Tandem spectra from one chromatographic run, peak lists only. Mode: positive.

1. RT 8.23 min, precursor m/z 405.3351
HIGH, over 25%	405.337
MID, 5 to 25%	96.920, 147.002, 162.098, 259.101, 358.752, 359.230, 363.673, 365.352, 403.315
LOW, up to 5%	371.069

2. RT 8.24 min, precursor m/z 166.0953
HIGH, over 25%	166.099
MID, 5 to 25%	165.119, 166.024, 166.054

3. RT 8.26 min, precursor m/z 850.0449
HIGH, over 25%	808.010, 850.038
MID, 5 to 25%	209.058, 270.912, 299.928, 303.823, 304.920, 308.954, 391.985, 429.796, 441.268, 442.737, 472.698, 501.682, 523.935, 543.975, 583.918, 583.980, 675.931, 697.976, 787.991, 807.738

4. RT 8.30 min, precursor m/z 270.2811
HIGH, over 25%	270.281
MID, 5 to 25%	268.980, 270.743
LOW, up to 5%	270.144, 270.170

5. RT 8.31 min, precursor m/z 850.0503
HIGH, over 25%	808.003, 808.997
MID, 5 to 25%	183.957, 236.943, 245.940, 250.918, 259.941, 314.977, 403.976, 411.890, 431.904, 452.941, 475.963, 483.788, 546.627, 587.563, 605.233, 651.383, 675.994, 802.513, 807.804, 807.949

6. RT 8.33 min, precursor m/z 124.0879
HIGH, over 25%	124.088
LOW, up to 5%	83.064

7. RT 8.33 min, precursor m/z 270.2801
HIGH, over 25%	159.136, 160.982, 189.989, 210.239, 211.135, 253.159, 254.259

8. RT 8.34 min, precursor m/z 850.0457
HIGH, over 25%	807.999
MID, 5 to 25%	185.951, 189.081, 237.106, 248.906, 256.978, 276.970, 277.224, 280.948, 388.982, 397.162, 411.966, 500.982, 563.970, 676.000, 695.737, 695.967, 806.456, 807.909, 808.998, 809.046, 847.945

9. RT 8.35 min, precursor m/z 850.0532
HIGH, over 25%	319.951, 807.985, 808.986
MID, 5 to 25%	173.018, 202.005, 234.106, 245.940, 288.005, 354.271, 370.940, 413.252, 431.949, 439.966, 494.965, 578.773, 605.609, 655.997, 656.989, 683.531, 811.011, 823.436, 846.579

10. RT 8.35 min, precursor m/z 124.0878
HIGH, over 25%	124.087
MID, 5 to 25%	115.963

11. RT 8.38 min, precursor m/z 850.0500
HIGH, over 25%	808.006, 809.009, 850.058
MID, 5 to 25%	209.097, 245.012, 266.908, 299.932, 313.199, 320.905, 347.765, 381.274, 388.991, 433.069, 563.954, 563.997, 578.878, 583.981, 635.961, 675.987, 676.018, 676.858, 693.446

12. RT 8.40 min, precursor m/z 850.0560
HIGH, over 25%	808.011, 808.999, 850.046
MID, 5 to 25%	237.146, 256.957, 345.970, 346.989, 359.938, 365.123, 472.958, 501.019, 523.903, 526.181, 563.978, 640.571, 675.971, 693.980, 793.433, 806.536, 807.926, 808.928, 813.840

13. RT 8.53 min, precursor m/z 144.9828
HIGH, over 25%	103.937, 103.957, 121.967, 144.980
MID, 5 to 25%	131.962

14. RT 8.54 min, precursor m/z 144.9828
HIGH, over 25%	121.966, 144.981
MID, 5 to 25%	123.965, 131.960

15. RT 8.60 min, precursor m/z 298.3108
HIGH, over 25%	298.310
MID, 5 to 25%	80.951

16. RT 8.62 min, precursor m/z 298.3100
HIGH, over 25%	298.310
MID, 5 to 25%	97.105

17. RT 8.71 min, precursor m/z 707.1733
HIGH, over 25%	357.072, 371.102, 707.172
MID, 5 to 25%	87.048, 110.074, 117.096, 184.891, 189.008, 223.068, 224.062, 233.174, 267.193, 271.115, 286.015, 298.077, 299.055, 333.991, 344.771, 372.109, 432.101, 446.128, 662.936

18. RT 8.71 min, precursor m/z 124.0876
HIGH, over 25%	124.086
MID, 5 to 25%	123.093, 123.965, 124.063
LOW, up to 5%	123.074

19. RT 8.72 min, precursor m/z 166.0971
HIGH, over 25%	124.093, 166.099
MID, 5 to 25%	120.081

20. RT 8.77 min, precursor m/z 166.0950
HIGH, over 25%	166.094
MID, 5 to 25%	109.064, 120.082, 124.070, 124.087, 139.055

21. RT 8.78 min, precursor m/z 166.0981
HIGH, over 25%	166.101
MID, 5 to 25%	84.038, 120.082, 124.092, 149.060

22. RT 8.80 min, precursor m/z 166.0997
HIGH, over 25%	120.082, 124.096, 139.097, 149.072

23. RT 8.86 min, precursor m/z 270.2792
HIGH, over 25%	270.283
MID, 5 to 25%	101.064, 193.086, 251.207, 252.119

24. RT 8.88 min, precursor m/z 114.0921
HIGH, over 25%	114.094
MID, 5 to 25%	113.067, 114.030, 114.074

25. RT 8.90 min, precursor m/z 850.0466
HIGH, over 25%	808.002, 809.014, 850.042
MID, 5 to 25%	203.130, 236.024, 274.109, 299.932, 329.983, 339.223, 339.933, 357.947, 381.048, 431.944, 447.972, 451.913, 481.993, 523.975, 543.957, 563.954, 675.990, 684.813, 701.447

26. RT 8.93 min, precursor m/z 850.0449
HIGH, over 25%	248.900, 808.008, 809.015
MID, 5 to 25%	118.086, 236.961, 287.996, 309.948, 320.118, 329.975, 337.964, 339.935, 351.152, 359.947, 391.944, 462.684, 500.997, 629.460, 654.211, 675.928, 675.988, 680.448, 807.889

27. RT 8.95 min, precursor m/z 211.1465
HIGH, over 25%	211.144
MID, 5 to 25%	111.046, 169.123, 183.149, 193.077, 195.132
LOW, up to 5%	138.128

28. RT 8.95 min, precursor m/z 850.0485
HIGH, over 25%	808.005, 850.043
MID, 5 to 25%	185.948, 204.938, 228.908, 245.935, 287.829, 301.918, 317.937, 331.240, 337.953, 339.946, 342.926, 368.969, 431.949, 451.039, 543.982, 675.952, 803.475, 807.787, 807.914, 809.010

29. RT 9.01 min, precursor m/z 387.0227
HIGH, over 25%	190.901, 191.907
MID, 5 to 25%	129.096, 130.054, 174.969, 190.779, 210.032, 218.907, 219.111, 237.129, 247.113, 338.345, 368.277, 371.153, 385.152, 385.263, 387.017

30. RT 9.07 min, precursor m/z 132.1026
HIGH, over 25%	86.095, 121.968, 132.100
MID, 5 to 25%	87.098

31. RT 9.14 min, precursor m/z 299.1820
HIGH, over 25%	299.179
MID, 5 to 25%	132.108, 147.114, 183.105, 195.133, 239.083, 239.131, 257.239

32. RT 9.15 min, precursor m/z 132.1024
HIGH, over 25%	132.104
MID, 5 to 25%	86.095, 121.955

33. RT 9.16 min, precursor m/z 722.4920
HIGH, over 25%	383.136, 439.214, 495.260, 496.256, 551.319, 607.397, 663.450, 664.454, 685.416
MID, 5 to 25%	203.131, 228.206, 235.133, 327.073, 383.077, 383.103, 439.143, 440.220, 453.326, 552.290, 552.333, 665.452, 665.497

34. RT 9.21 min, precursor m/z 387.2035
HIGH, over 25%	190.908, 219.121, 223.003, 237.125, 385.253, 387.199
MID, 5 to 25%	137.061, 208.914, 220.122, 267.270, 295.182, 297.094, 339.294, 385.290

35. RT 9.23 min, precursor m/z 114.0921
HIGH, over 25%	114.093
MID, 5 to 25%	114.027, 114.129, 114.180

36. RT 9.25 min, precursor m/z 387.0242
HIGH, over 25%	107.970, 185.081, 190.904, 191.913, 195.136, 208.909, 215.145, 219.117, 229.238, 237.124, 250.992, 267.158, 338.339, 385.240, 385.259, 385.299, 385.333
MID, 5 to 25%	155.098, 229.148, 385.134

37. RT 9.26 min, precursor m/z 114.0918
HIGH, over 25%	114.094
MID, 5 to 25%	95.041

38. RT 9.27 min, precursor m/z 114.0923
HIGH, over 25%	114.092
MID, 5 to 25%	97.066

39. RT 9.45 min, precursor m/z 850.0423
HIGH, over 25%	808.010, 809.021, 850.049
MID, 5 to 25%	167.940, 198.151, 237.969, 248.921, 291.217, 299.067, 299.934, 300.939, 401.116, 430.924, 431.932, 452.940, 471.821, 552.347, 563.973, 635.948, 635.986, 675.982, 685.303

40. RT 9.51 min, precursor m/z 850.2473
HIGH, over 25%	285.015, 297.082, 299.070, 355.073, 356.076, 359.027, 371.099, 372.102, 373.096, 445.125, 446.125, 808.003
MID, 5 to 25%	203.126, 223.064, 266.981, 281.054, 357.065, 374.083, 429.088, 430.085, 809.005, 850.236

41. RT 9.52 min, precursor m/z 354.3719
HIGH, over 25%	195.176, 209.011, 216.941, 222.054, 237.008, 239.154, 335.338

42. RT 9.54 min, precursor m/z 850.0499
HIGH, over 25%	223.066, 285.009, 299.068, 355.069, 371.084, 373.086, 445.122, 807.996, 809.000
MID, 5 to 25%	174.999, 203.131, 227.932, 233.173, 248.913, 347.991, 356.068, 359.024, 360.019, 445.044, 563.971, 611.033, 789.699

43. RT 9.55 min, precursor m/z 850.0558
HIGH, over 25%	250.968, 297.091, 355.072, 359.025, 371.099, 373.094, 808.009, 808.979
MID, 5 to 25%	145.094, 178.149, 246.922, 267.006, 270.002, 285.003, 299.062, 360.035, 445.127, 543.962, 559.001, 619.561, 655.982, 704.091

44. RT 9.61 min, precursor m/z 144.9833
HIGH, over 25%	121.969, 144.981
MID, 5 to 25%	103.957, 116.964, 121.948, 128.078, 133.981, 135.964
LOW, up to 5%	121.992

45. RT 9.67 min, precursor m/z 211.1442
HIGH, over 25%	211.148
MID, 5 to 25%	135.082, 151.063, 183.134
LOW, up to 5%	78.111, 115.120

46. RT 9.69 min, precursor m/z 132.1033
HIGH, over 25%	86.095, 132.100
MID, 5 to 25%	87.060

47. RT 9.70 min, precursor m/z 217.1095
HIGH, over 25%	117.955, 192.975, 198.142
MID, 5 to 25%	174.946

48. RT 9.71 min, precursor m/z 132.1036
HIGH, over 25%	132.104
MID, 5 to 25%	86.097, 87.102, 87.937, 115.074

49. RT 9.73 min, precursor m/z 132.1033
HIGH, over 25%	86.097, 132.100
MID, 5 to 25%	87.104, 88.091, 114.046, 121.953

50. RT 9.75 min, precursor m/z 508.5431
HIGH, over 25%	82.991, 508.547
MID, 5 to 25%	99.044, 163.055, 183.187, 183.217, 228.995, 245.026, 254.245, 265.180, 281.306, 281.880, 311.157, 341.142, 366.981, 370.276, 376.337, 461.217
LOW, up to 5%	256.264, 262.142

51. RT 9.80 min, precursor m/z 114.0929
HIGH, over 25%	114.092
LOW, up to 5%	97.094

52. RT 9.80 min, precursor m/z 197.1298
HIGH, over 25%	197.128
MID, 5 to 25%	113.063

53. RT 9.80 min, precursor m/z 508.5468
HIGH, over 25%	508.547
MID, 5 to 25%	183.208
LOW, up to 5%	82.992, 228.227, 253.271, 255.258, 256.261, 277.855, 282.296, 283.173, 283.290, 311.145, 339.137, 354.363, 371.999, 422.907, 425.243, 448.382, 450.458, 460.011, 506.397, 506.525

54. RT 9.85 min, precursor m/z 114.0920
HIGH, over 25%	114.092
MID, 5 to 25%	113.922, 113.955, 114.038

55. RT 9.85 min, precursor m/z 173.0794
HIGH, over 25%	115.081, 116.053, 132.070

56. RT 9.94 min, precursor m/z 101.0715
HIGH, over 25%	101.070
MID, 5 to 25%	83.236, 92.946

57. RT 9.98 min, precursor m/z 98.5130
HIGH, over 25%	97.010
MID, 5 to 25%	90.506, 92.949, 98.512

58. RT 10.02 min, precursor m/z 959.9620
HIGH, over 25%	959.965
MID, 5 to 25%	957.824, 958.011
LOW, up to 5%	141.982, 249.913, 256.903, 265.265, 278.971, 294.025, 350.188, 350.866, 391.816, 423.765, 428.986, 469.935, 599.318, 653.228, 713.906, 781.439, 817.502, 825.971, 850.462

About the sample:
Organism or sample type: Staphylococcus epidermidis
Instrument: maXis
Extract: methanol
Medium: Tryptic Soy Broth
Setting: healthy human skin isolate
Material: bacterial culture supernatant extract
Data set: Staphylococcus healthy skin isolates
MassIVE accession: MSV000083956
